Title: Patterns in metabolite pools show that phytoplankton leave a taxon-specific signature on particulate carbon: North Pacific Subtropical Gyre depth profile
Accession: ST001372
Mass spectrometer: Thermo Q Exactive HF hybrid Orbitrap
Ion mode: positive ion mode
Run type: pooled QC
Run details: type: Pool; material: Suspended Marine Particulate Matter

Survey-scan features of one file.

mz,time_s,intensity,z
181.097,72,3.2e4,-
214.058,72,3.1e4,-
171.063,72,2.9e4,-
288.203,72,2.8e4,-
184.986,72,2.2e4,-
97.029,73,3.1e4,-
119.061,73,9.4e4,-
275.075,73,7.2e4,-
239.103,73,4.6e4,-
159.026,73,2.5e4,-
142.086,73,2.4e4,-
171.101,73,2.3e4,-
157.084,73,3.3e5,-
137.046,73,3.1e5,-
259.202,73,1.0e5,-
214.115,73,6.3e4,-
249.185,73,4.9e4,-
135.102,73,3.0e4,-
121.102,73,2.9e4,-
263.050,73,2.7e4,-
186.124,73,2.6e4,-
200.147,73,2.4e4,-
163.112,73,2.1e4,-
134.081,73,2.1e4,-
210.059,74,2.6e5,-
159.031,74,1.9e5,-
217.089,74,1.7e5,-
216.096,74,1.6e5,-
142.004,74,1.2e5,-
216.094,74,1.1e5,-
128.107,74,1.0e5,-
187.127,74,7.0e4,-
169.067,74,3.9e4,-
159.560,74,3.8e4,-
151.938,74,3.7e4,-
209.154,74,3.4e4,-
298.042,74,2.6e4,-
283.127,74,2.6e4,-
331.073,74,2.5e4,-
115.039,74,2.3e4,-
135.044,74,2.2e4,-
130.024,74,2.2e4,-
230.065,74,2.0e4,-
123.056,74,1.2e5,-
142.996,74,7.8e4,-
186.185,74,6.3e4,-
214.064,74,6.1e4,-
135.081,74,2.9e4,-
277.098,74,2.6e4,-
231.116,74,2.5e4,-
179.107,74,2.3e4,-
165.091,74,2.2e4,-
92.035,74,2.2e4,-
141.055,74,2.7e4,-
105.004,74,2.3e4,-
115.123,74,2.2e4,-
149.133,74,2.2e4,-
133.101,74,2.1e4,-
170.027,75,1.2e5,-
399.347,75,3.1e4,-
300.075,75,2.9e4,-
167.549,75,2.5e4,-
269.211,75,2.4e4,-
167.143,75,2.0e4,-
296.606,75,1.3e5,-
124.076,75,5.1e4,-
359.229,75,3.4e4,-
299.258,75,2.8e4,-
201.147,75,5.1e4,-
157.086,75,3.3e4,-
135.117,75,2.9e4,-
288.203,75,2.6e4,-
214.900,76,3.7e4,-
164.136,76,3.2e4,-
138.092,76,2.9e4,-
137.096,76,2.9e4,-
152.033,76,2.5e4,-
142.054,76,2.2e4,-
102.055,76,2.2e5,-
203.077,76,1.0e5,-
99.553,76,3.4e4,-
111.562,76,3.2e4,-
213.160,76,2.9e4,-
259.148,76,2.7e4,-
211.170,76,2.5e4,-
269.248,76,2.1e4,-
237.222,76,2.0e4,-
111.061,76,2.6e5,-
185.066,76,1.6e5,-
122.569,76,1.6e5,-
119.050,76,1.3e5,-
226.093,76,1.2e5,-
201.044,76,6.7e4,-
139.075,76,6.3e4,-
130.557,76,6.0e4,-
242.070,76,4.3e4,-
111.561,76,3.4e4,-
445.121,76,3.2e4,-
216.064,76,3.2e4,-
220.051,76,2.3e4,-
268.176,77,7.8e4,-
107.542,77,5.9e4,-
253.119,77,5.5e4,-
168.051,77,4.2e4,-
227.201,77,3.1e4,-
223.118,77,5.7e4,-
228.105,77,4.0e4,-
205.107,77,3.4e4,-
238.068,77,2.3e4,-
153.055,77,2.1e4,-
178.059,77,2.2e4,-
174.149,78,5.0e4,-
180.575,78,4.9e4,-
310.140,78,3.4e4,-
171.101,78,2.1e4,-
183.100,78,4.7e4,-
283.129,78,3.9e4,-
284.207,78,2.7e5,1
143.107,78,6.0e4,-
256.176,78,3.0e4,-
189.959,78,2.2e4,-
130.069,78,2.2e4,-
171.124,78,2.1e4,-
275.110,79,1.2e5,-
124.034,79,4.1e4,-
157.939,79,2.5e4,-
133.927,79,2.5e4,-
121.029,79,2.3e4,-
134.081,79,2.3e4,-
173.916,79,2.3e4,-
122.037,79,1.3e5,-
268.104,79,9.6e4,-
290.086,79,6.9e4,-
180.575,79,5.8e4,-
298.186,79,2.8e4,-
143.030,79,2.2e4,-
201.110,80,4.6e4,-
372.101,80,3.8e4,-
231.120,80,3.1e4,-
133.086,80,2.3e4,-
262.148,80,2.3e4,-
148.028,80,2.1e4,-
162.088,80,2.1e4,-
125.045,80,2.0e4,-
305.121,80,1.1e5,-
287.110,80,3.8e4,-
210.062,80,3.6e4,-
223.108,80,3.4e4,-
328.197,80,2.6e4,-
246.054,80,2.5e4,-
114.972,80,2.3e4,-
201.147,80,8.1e4,-
288.203,80,3.0e4,-
118.098,80,2.7e4,-
141.127,80,2.2e4,-
219.174,80,2.2e4,-
158.129,80,2.0e4,-
126.055,81,2.6e4,-
232.154,81,6.4e4,-
109.065,81,3.3e4,-
211.062,81,3.3e4,-
165.091,81,2.4e4,-
156.984,81,2.2e4,-
198.124,81,2.1e4,-
311.124,81,7.7e4,-
167.549,81,2.6e4,-
118.013,81,2.5e4,-
142.134,81,2.4e4,-
104.090,81,2.1e4,-
127.050,82,3.1e5,-
264.047,82,3.5e4,-
132.113,82,2.4e4,-
197.104,82,1.7e5,-
265.080,82,4.6e4,-
171.101,82,2.9e4,-
187.119,82,2.7e4,-
165.070,82,2.5e4,-
147.053,82,2.7e5,-
118.069,82,5.1e4,-
178.073,82,4.1e4,-
311.073,82,3.2e4,-
279.084,82,2.8e4,-
119.046,82,2.2e4,-
185.024,82,2.2e4,-
208.134,83,1.5e5,-
288.142,83,1.5e5,-
266.160,83,1.1e5,-
143.082,83,2.1e5,-
392.288,83,1.9e5,-
237.124,83,6.2e4,-
97.040,83,5.3e4,-
180.575,83,5.0e4,-
359.182,83,2.2e4,-
92.035,83,2.0e4,-
148.080,83,2.0e4,-
289.126,84,9.2e4,-
285.145,84,2.7e4,-
180.575,84,3.8e4,-
213.078,84,3.1e4,-
173.916,84,2.1e4,-
